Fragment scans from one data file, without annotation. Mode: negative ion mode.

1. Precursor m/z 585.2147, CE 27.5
72.0077[13];72.9918[4];
82.0286[6];98.0234[4];
100.0393[6];128.0340[8];
144.0292[46];150.0550[6];
152.0703[4];195.0766[11];
213.0866[6];225.0875[47];
243.0982[100];244.1022[5]

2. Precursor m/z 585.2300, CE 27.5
63.9167[8];85.0282[14];
93.0335[30];96.9590[20];
111.0440[9];134.0357[14];
135.0439[56];155.0343[10];
173.0443[62];179.0343[44];
191.0553[100];340.0777[10];
353.0880[45];493.9839[9]

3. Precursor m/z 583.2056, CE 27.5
59.0125[40];71.0125[5];
78.9576[4];96.9588[100];
335.2226[5]

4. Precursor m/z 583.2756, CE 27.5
59.0125[68];71.0126[8];
73.0281[4];89.0232[4];
96.9589[100];97.0646[4];
99.0440[9];101.0231[5];
116.9272[7];167.1069[6];
335.2224[52];336.2271[5];
479.1954[3];497.2075[4]

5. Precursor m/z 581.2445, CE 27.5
59.0125[88];71.0125[18];
89.0232[16];99.0439[9];
101.0233[8];207.1382[11];
209.1177[30];225.1490[13];
251.1286[6];269.1392[71];
389.1594[10];449.2027[100];
450.2061[11];581.2449[38]

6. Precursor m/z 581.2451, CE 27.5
59.0125[75];71.0125[20];
89.0231[20];99.0439[9];
101.0231[12];113.0231[8];
207.1379[13];209.1176[27];
225.1491[12];251.1282[11];
269.1392[55];449.2024[100];
450.2067[12];581.2426[39]

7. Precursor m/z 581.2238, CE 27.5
59.0125[9];165.0184[16];
175.0390[17];180.0419[21];
190.0627[19];191.0706[13];
193.0497[9];194.0575[10];
195.0656[13];205.0864[17];
223.0607[23];225.0762[14];
389.1605[100];390.1640[11]

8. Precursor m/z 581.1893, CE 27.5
59.0125[12];96.9589[100]

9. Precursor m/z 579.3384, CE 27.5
59.0125[14];61.9870[6];
71.0125[7];73.0282[3];
101.0232[5];357.2643[11];
375.2749[100];376.2781[13];
389.2904[4];417.2859[5];
579.3372[4]

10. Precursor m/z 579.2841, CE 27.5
71.0126[8];78.9846[7];
79.9560[10];80.9639[78];
94.9796[17];96.9589[6];
122.9746[7];134.9748[5];
148.9904[6];152.9852[9];
164.9854[13];206.9966[4];
225.0069[21];579.2841[100]

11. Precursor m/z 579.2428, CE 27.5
59.0125[49];71.0125[18];
73.0282[23];78.9577[23];
83.0126[7];101.0232[17];
113.0231[6];161.0448[8];
209.0810[7];313.1808[15];
331.1913[100];332.1943[11];
373.2010[7];535.2549[42]

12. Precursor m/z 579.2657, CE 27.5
59.0125[100];71.0125[43];
85.0282[14];89.0231[31];
96.9588[7];101.0232[27];
113.0233[16];119.0339[12];
191.0554[12];327.1237[15];
339.1237[12];399.2022[92];
400.2061[10];579.2661[43]

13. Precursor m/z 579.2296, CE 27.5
59.0125[100];71.0125[67];
73.0282[15];85.0283[24];
89.0232[60];96.9589[27];
101.0231[35];113.0233[39];
119.0338[21];149.0446[20];
191.0554[23];267.1240[15];
447.1815[17];475.2202[22]

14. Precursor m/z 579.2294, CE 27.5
59.0125[81];71.0125[37];
71.0489[37];89.0232[36];
101.0232[20];113.0234[14];
119.0338[14];149.0447[11];
179.1434[43];223.1334[49];
267.1237[82];447.1870[100];
448.1908[10];579.2295[42]

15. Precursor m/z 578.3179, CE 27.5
61.9870[100];279.2336[3];
280.2366[6];281.2391[4]

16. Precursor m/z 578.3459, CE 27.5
59.0125[24];78.9577[24];
80.9639[6];152.9948[4];
168.0421[3];224.0688[9];
279.2327[100];280.2363[9];
504.3094[58];505.3125[8]

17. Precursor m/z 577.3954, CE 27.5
59.0125[54];70.0835[8];
70.0875[8];71.0126[4];
89.0229[8];91.0385[22];
253.0925[15];281.2483[100];
282.2524[8];307.3003[20];
351.2896[12];369.3003[11];
425.3273[14];443.3379[17]

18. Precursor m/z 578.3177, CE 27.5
61.9870[100];279.2329[6];
280.2362[9];281.2389[6]

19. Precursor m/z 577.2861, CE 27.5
59.0125[100];71.0125[62];
73.0282[24];85.0282[23];
89.0231[52];101.0232[59];
113.0233[21];119.0339[19];
149.0446[17];163.0603[44];
265.1093[21];371.2068[18];
445.1708[19];517.2626[56]

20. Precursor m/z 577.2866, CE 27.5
59.0125[17];71.0126[5];
73.0282[4];89.0231[3];
96.9589[3];125.0962[4];
171.1015[6];173.0451[4];
185.1178[4];191.0554[5];
329.2331[100];330.2359[10]

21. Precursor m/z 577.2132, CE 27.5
59.0125[100];71.0126[59];
75.0074[12];85.0282[16];
89.0232[59];99.0438[15];
101.0232[31];113.0233[26];
119.0340[19];149.0446[44];
221.1180[17];265.1082[43];
445.1703[32];577.2120[39]

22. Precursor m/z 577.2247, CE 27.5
59.0125[100];71.0126[11];
73.0278[8];94.9725[7];
96.9589[12];168.1024[10];
191.0555[13];213.1230[10];
231.1345[17];259.0816[11];
268.3298[7];329.2792[7]

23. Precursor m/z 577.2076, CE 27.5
59.0125[40];149.0598[50];
161.0236[3];177.0548[6];
209.0812[100];210.0845[5];
223.0971[6];577.2092[3]

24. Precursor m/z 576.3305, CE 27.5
59.0125[29];78.9577[28];
80.9639[17];94.9796[4];
152.9949[3];164.9854[3];
168.0423[5];224.0686[12];
225.0069[5];277.2170[100];
278.2203[9];502.2938[72];
503.2976[11]

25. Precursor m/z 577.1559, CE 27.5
57.0332[9];59.0125[5];
83.0125[5];125.0233[100];
149.0234[11];167.0340[14];
190.0263[6];191.0344[9];
205.0500[6];209.0448[19];
233.0449[4];367.1033[4];
493.1351[7];577.1559[6]

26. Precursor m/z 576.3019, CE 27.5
59.0125[3];61.9870[100];
277.2168[5];278.2206[9];
279.2233[5]

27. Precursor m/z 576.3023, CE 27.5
61.9870[100];277.2169[4];
278.2207[7];279.2231[4]

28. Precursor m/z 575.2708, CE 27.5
59.0125[100];71.0125[45];
73.0281[10];85.0281[12];
89.0231[40];95.0126[4];
101.0231[27];113.0232[36];
119.0338[19];143.0339[6];
161.0445[13];179.0552[13];
515.2491[10];533.2599[7]

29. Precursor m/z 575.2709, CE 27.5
59.0125[100];71.0125[31];
73.0282[38];85.0282[16];
89.0231[29];101.0232[63];
103.0388[26];119.0338[14];
143.0338[13];163.0602[96];
191.0553[19];205.0710[21];
281.0456[13];383.0771[50]

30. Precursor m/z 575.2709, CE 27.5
59.0125[100];71.0125[64];
72.9918[5];73.0282[22];
83.0126[7];85.0282[13];
89.0231[53];101.0232[42];
113.0232[31];119.0339[19];
131.0339[5];143.0340[5];
161.0446[9];179.0553[8]

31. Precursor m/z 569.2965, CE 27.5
59.0125[100];61.9868[4];
71.0125[16];73.0282[9];
85.0280[4];89.0232[10];
96.9588[5];101.0232[8];
113.0230[9];119.0341[4]

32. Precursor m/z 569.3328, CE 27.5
59.0125[100]

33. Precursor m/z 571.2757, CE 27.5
59.0125[25];71.0125[8];
89.0231[4];101.0231[6];
253.0927[15];275.1651[100];
276.1683[10]

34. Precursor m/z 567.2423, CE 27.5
59.0125[100];71.0125[13];
89.0230[6];101.0231[7];
113.0231[6];141.0159[52];
149.0594[8];151.0387[7];
209.0811[11];283.0607[7];
357.1335[7];387.1453[9];
421.2076[6];481.2363[7]

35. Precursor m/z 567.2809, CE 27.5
59.0125[100];61.9870[11];
71.0125[16];73.0283[4];
78.9576[4];89.0232[5];
96.9587[6];101.0235[5];
113.0234[9];141.0163[4];
149.0596[8];165.0187[4];
209.0808[14];463.2697[5]

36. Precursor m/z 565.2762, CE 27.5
78.9578[14];152.9949[16];
227.0323[3];255.2326[100];
256.2361[8];483.2729[49];
484.2760[5]

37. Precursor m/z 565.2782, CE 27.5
59.0125[100];71.0126[5];
78.9175[8];80.9156[12];
82.9529[8];96.9590[6];
146.9380[7];149.0597[25];
161.0595[6];179.0336[7];
201.9611[9];203.9598[11];
209.0813[89];293.2119[10]

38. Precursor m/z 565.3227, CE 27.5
59.0125[100];71.0125[22];
85.0282[8];101.0232[9];
113.0232[6];191.0560[8];
269.2117[6];287.2226[34];
413.2542[8];431.2645[63];
432.2686[7];449.2758[25];
473.2755[17];491.2861[33]

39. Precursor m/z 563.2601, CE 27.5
78.9577[52];96.9680[4];
136.9486[3];152.9949[66];
171.0055[21];227.0326[5];
245.0429[100];253.2170[51];
254.2211[5];267.0117[15];
327.0348[5];481.2569[93];
482.2613[14]

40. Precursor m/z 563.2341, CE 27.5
59.0125[67];71.0125[38];
73.0282[10];89.0231[40];
99.0439[45];101.0232[22];
113.0232[13];119.0338[10];
149.0445[39];189.1277[10];
207.1384[56];251.1285[100];
431.1917[96];563.2336[48]

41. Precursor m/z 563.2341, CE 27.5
59.0125[67];71.0125[38];
73.0282[10];89.0231[40];
99.0439[45];101.0232[22];
113.0232[13];119.0338[10];
149.0445[39];189.1277[10];
207.1384[56];251.1285[100];
431.1917[96];563.2336[48]

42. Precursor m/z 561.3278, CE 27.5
59.0125[13];71.0125[6];
96.9589[14];101.0232[4];
339.2541[6];357.2644[100];
358.2676[12];371.2797[4];
561.3278[8]

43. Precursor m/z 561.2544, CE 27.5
59.0125[97];71.0125[45];
85.0282[18];89.0231[41];
93.0333[22];101.0232[29];
113.0231[19];119.0339[16];
149.0447[23];173.0449[18];
191.0553[100];369.0969[18];
429.2155[87];561.2584[20]

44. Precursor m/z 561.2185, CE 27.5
59.0125[62];71.0125[32];
89.0231[43];101.0232[20];
113.0232[13];119.0337[18];
149.0447[21];161.1328[17];
179.0551[8];205.1228[41];
249.1129[67];429.1763[100];
430.1777[11];561.2183[22]

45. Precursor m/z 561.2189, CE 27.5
59.0125[100];71.0125[47];
89.0232[70];101.0232[27];
113.0233[21];119.0339[21];
149.0446[42];161.1330[18];
179.0552[15];193.0498[32];
205.1227[53];249.1129[48];
429.1752[84];561.2200[45]

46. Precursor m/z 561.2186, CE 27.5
59.0125[64];71.0125[38];
89.0232[78];101.0232[16];
113.0234[13];119.0339[14];
131.0339[12];149.0447[100];
161.1326[14];179.0556[8];
205.1229[27];249.1130[20];
429.1765[21];561.2186[30]

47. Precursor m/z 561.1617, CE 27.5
59.0125[71];71.0125[38];
89.0232[26];93.0333[43];
101.0233[28];133.0284[25];
134.0364[39];173.0447[100];
178.0262[30];190.0265[22];
191.0552[53];193.0498[92];
205.0501[22];367.1031[29]

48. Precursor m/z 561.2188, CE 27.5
59.0125[100];71.0125[48];
89.0232[73];101.0232[29];
113.0232[19];119.0339[26];
131.0340[8];149.0446[65];
161.1326[16];179.0551[15];
205.1227[51];249.1129[48];
429.1763[58];561.2187[67]

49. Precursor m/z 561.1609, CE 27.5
59.0125[12];71.0125[7];
101.0232[5];121.0283[11];
149.0234[56];164.0469[35];
179.0701[5];190.0263[5];
193.0134[11];205.0498[7];
208.0370[25];223.0605[100];
224.0639[6];337.0926[7]

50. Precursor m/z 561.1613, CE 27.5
59.0125[42];71.0125[21];
134.0363[93];149.0596[28];
176.0106[36];178.0264[58];
190.0264[40];191.0339[45];
192.0419[34];193.0498[100];
205.0500[44];353.0876[81];
367.1030[44];561.1600[41]

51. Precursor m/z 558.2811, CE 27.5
78.9578[20];152.9949[9];
196.0369[4];214.0484[4];
279.2328[100];280.2358[9];
476.2785[26];477.2810[3]

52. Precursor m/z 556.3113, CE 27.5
59.0125[5];71.0126[4];
89.0233[4];253.0924[16];
277.2171[100];278.2204[10]

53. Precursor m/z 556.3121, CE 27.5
59.0124[5];101.0231[3];
253.0928[16];277.2171[100];
278.2211[10]

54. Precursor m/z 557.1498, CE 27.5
70.0286[7];72.0077[21];
86.0237[5];96.0443[9];
98.0237[8];99.0076[4];
124.0757[5];143.0453[5];
144.0293[31];167.0818[8];
179.0815[4];241.0826[24];
259.0934[100];260.0960[6]

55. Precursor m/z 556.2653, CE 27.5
78.9577[23];152.9949[6];
196.0374[5];214.0476[4];
277.2171[100];278.2205[10];
474.2624[31];475.2637[4]

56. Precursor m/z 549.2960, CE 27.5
96.9589[100]

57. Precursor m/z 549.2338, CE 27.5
59.0125[24];61.9870[5];
67.0175[4];71.0124[6];
93.0334[24];111.0441[5];
137.0236[5];155.0341[4];
173.0447[100];195.1382[4];
209.0814[7];213.1490[22];
387.2024[51];388.2063[5]

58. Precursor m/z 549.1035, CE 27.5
121.0284[100];122.0317[4];
165.0183[51];549.1034[25]

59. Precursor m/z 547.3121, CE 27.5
59.0125[20];71.0124[4];
101.0228[3];251.2012[100];
252.2055[8];253.0924[13]

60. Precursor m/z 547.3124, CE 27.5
59.0125[18];251.2013[100];
252.2046[8];253.0925[13]

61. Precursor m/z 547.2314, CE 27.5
59.0125[100];61.9870[13];
71.0126[23];78.9577[13];
87.0072[14];93.0333[21];
101.0234[20];149.0591[15];
173.0451[19];209.0807[32];
253.0924[18];275.1649[29];
311.2214[32];527.7222[10]

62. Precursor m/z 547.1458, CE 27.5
57.0332[10];59.0125[5];
123.0441[5];125.0234[100];
149.0234[11];160.0157[7];
167.0341[18];175.0393[7];
191.0344[17];209.0449[16];
337.0925[5];463.1245[8];
505.1363[4];547.1450[5]

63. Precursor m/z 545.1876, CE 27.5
59.0125[70];71.0125[59];
89.0231[52];101.0232[26];
113.0232[18];115.0025[25];
119.0338[23];133.0132[12];
161.1327[17];179.0553[18];
205.1227[50];249.1129[58];
429.1762[100];430.1798[13]

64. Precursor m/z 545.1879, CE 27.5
59.0125[80];71.0125[65];
89.0231[60];96.9588[22];
101.0230[24];115.0025[29];
119.0339[22];161.1325[20];
191.0553[50];205.1227[46];
249.1128[64];266.0580[39];
353.0663[100];429.1762[84]

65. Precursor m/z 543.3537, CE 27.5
59.0125[100]

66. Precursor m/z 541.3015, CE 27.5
59.0125[100];71.0125[24];
73.0281[9];85.0282[6];
89.0231[21];101.0232[15];
113.0232[17];119.0338[9];
161.0446[5];179.0552[4]

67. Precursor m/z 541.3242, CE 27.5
59.0125[9];60.9917[15];
71.0124[4];88.0028[8];
88.9867[100];89.0231[13];
96.9588[5];173.0438[4];
191.0548[6];449.3123[3];
481.3341[3]

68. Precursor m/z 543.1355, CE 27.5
83.0125[5];85.0282[6];
113.9947[9];119.0490[9];
121.0284[13];147.0441[6];
149.0234[85];163.0393[10];
164.0469[59];223.0605[64];
277.0561[14];337.0773[100];
338.0805[6];543.1347[42]

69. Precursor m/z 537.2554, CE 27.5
59.0125[93];71.0125[80];
73.0281[25];83.0125[15];
85.0283[40];89.0231[25];
101.0232[69];113.0233[35];
161.0447[33];315.1799[19];
375.2753[11];477.2343[100];
478.2371[13];537.2540[34]

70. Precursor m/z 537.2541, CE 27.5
59.0125[85];71.0125[50];
73.0282[16];85.0282[19];
89.0231[31];101.0232[35];
113.0231[16];119.0338[11];
163.0606[11];199.1331[17];
375.2749[12];405.2127[100];
406.2159[11];537.2537[44]

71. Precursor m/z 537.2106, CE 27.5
59.0125[87];61.9871[18];
71.0125[49];73.0283[19];
89.0231[65];93.0335[16];
99.0076[16];101.0233[46];
113.0234[15];131.0339[22];
149.0447[100];173.0454[19];
191.0554[36];537.2080[84]

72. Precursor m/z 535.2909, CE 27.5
105.0334[8];133.0285[38];
134.0364[15];152.9949[8];
160.0157[42];161.0237[19];
175.0393[97];193.0502[9];
285.2062[16];345.1701[6];
429.2277[9];443.2434[27];
461.2543[42];535.2908[100]

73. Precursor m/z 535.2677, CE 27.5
59.0125[20];59.9952[8];
78.9577[69];152.9947[100];
156.9725[7];187.7958[8];
263.2011[12];278.2196[20];
337.7454[8];411.0906[9];
475.2648[20]

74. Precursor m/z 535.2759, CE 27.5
59.0125[100];71.0126[38];
73.0282[12];85.0284[17];
87.0073[12];101.0231[20];
113.0233[11];287.2231[46];
331.2484[40];431.2654[20];
449.2744[34];491.2859[83];
492.2893[14];493.3037[23]

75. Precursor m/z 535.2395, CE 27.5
59.0125[100];71.0125[62];
72.9918[5];73.0281[11];
85.0282[17];89.0231[59];
101.0232[35];113.0232[38];
119.0338[26];143.0340[5];
161.0447[9];179.0553[12];
475.2179[13];493.2289[10]

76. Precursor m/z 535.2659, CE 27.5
59.0125[24];71.0125[13];
72.0078[18];72.9918[5];
73.0282[7];89.0232[6];
96.0442[7];98.0234[5];
101.0231[8];144.0293[25];
241.0826[20];259.0933[100];
260.0969[6];373.2594[7]

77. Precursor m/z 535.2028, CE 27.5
59.0125[100];71.0125[56];
85.0282[15];89.0231[75];
101.0232[29];113.0231[24];
119.0338[30];149.0445[52];
179.0556[14];179.1067[43];
223.0969[54];403.1606[23];
475.2189[13];535.2028[75]

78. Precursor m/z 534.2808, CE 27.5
78.9577[32];140.0107[6];
152.9950[8];196.0372[15];
255.2326[100];256.2361[9];
452.2779[50];453.2814[7]

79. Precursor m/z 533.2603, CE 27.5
59.0125[100];71.0125[68];
72.9918[7];85.0282[16];
89.0231[94];101.0231[36];
113.0233[24];119.0338[37];
131.0339[5];135.0440[8];
143.0342[6];161.0446[7];
179.0546[18];191.0553[48]

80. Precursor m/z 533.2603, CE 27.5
59.0125[100];71.0125[68];
72.9918[7];85.0282[16];
89.0231[94];101.0231[36];
113.0233[24];119.0338[37];
131.0339[5];135.0440[8];
143.0342[6];161.0446[7];
179.0546[18];191.0553[48]

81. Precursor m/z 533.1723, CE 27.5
85.0282[9];87.0074[3];
93.0332[3];191.0553[100];
192.0590[4]

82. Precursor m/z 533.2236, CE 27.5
59.0125[44];71.0125[10];
73.0282[7];89.0232[28];
101.0232[4];131.0339[8];
149.0446[100];315.1810[5]

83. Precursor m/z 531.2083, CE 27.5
59.0125[100];71.0125[11];
73.0282[8];87.0077[5];
89.0231[27];101.0234[5];
131.0340[8];149.0445[100];
173.0448[7];191.0551[5];
223.1333[60];267.1237[22];
399.1656[33];531.2081[26]

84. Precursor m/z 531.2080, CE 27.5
59.0125[100];71.0125[11];
73.0282[7];85.0282[5];
89.0231[10];101.0232[5];
149.0445[29];173.0448[8];
191.0554[13];223.1334[45];
267.1236[28];399.1657[35];
400.1701[5];531.2093[21]

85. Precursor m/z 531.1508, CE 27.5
59.0125[16];85.0282[10];
93.0333[27];133.0285[13];
134.0363[17];160.0157[17];
161.0235[14];173.0446[20];
175.0393[12];178.0263[12];
191.0553[100];193.0498[32];
337.0926[10];339.0872[23]

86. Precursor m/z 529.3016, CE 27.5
59.0125[8];71.0125[6];
78.9577[4];89.0232[5];
101.0232[6];113.0233[3];
161.0447[4];195.1383[9];
223.1337[6];253.0926[27];
275.2015[7];293.2122[100];
294.2153[9];447.1344[14]

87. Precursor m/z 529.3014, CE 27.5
59.0124[18];71.0125[9];
89.0231[8];101.0231[10];
113.0232[5];161.0446[5];
235.1698[52];236.1732[5];
253.0925[43];275.2012[68];
276.2047[7];293.2120[100];
294.2154[10];355.1553[4]

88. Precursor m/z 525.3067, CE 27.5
59.0125[100];71.0125[17];
73.0282[9];85.0282[5];
89.0231[9];101.0232[11];
113.0233[13];119.0338[4]

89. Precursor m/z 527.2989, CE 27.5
59.0126[100];101.0545[66];
139.1030[65];255.2329[62];
273.6999[66];494.5374[65]

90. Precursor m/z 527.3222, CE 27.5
59.0125[100];71.0125[17];
73.0281[4];85.0282[6];
89.0231[9];101.0232[8];
113.0232[15];119.0339[4];
467.3018[9];485.3119[5]

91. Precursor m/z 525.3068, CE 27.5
59.0125[100];71.0125[11];
73.0282[5];89.0231[7];
101.0232[6];113.0233[7]

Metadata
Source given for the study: Hemerocallis fulva
MS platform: Q Exactive
Project: Reference metabolome of Hemerocallis fulva, several tissues, redundant spectra removed
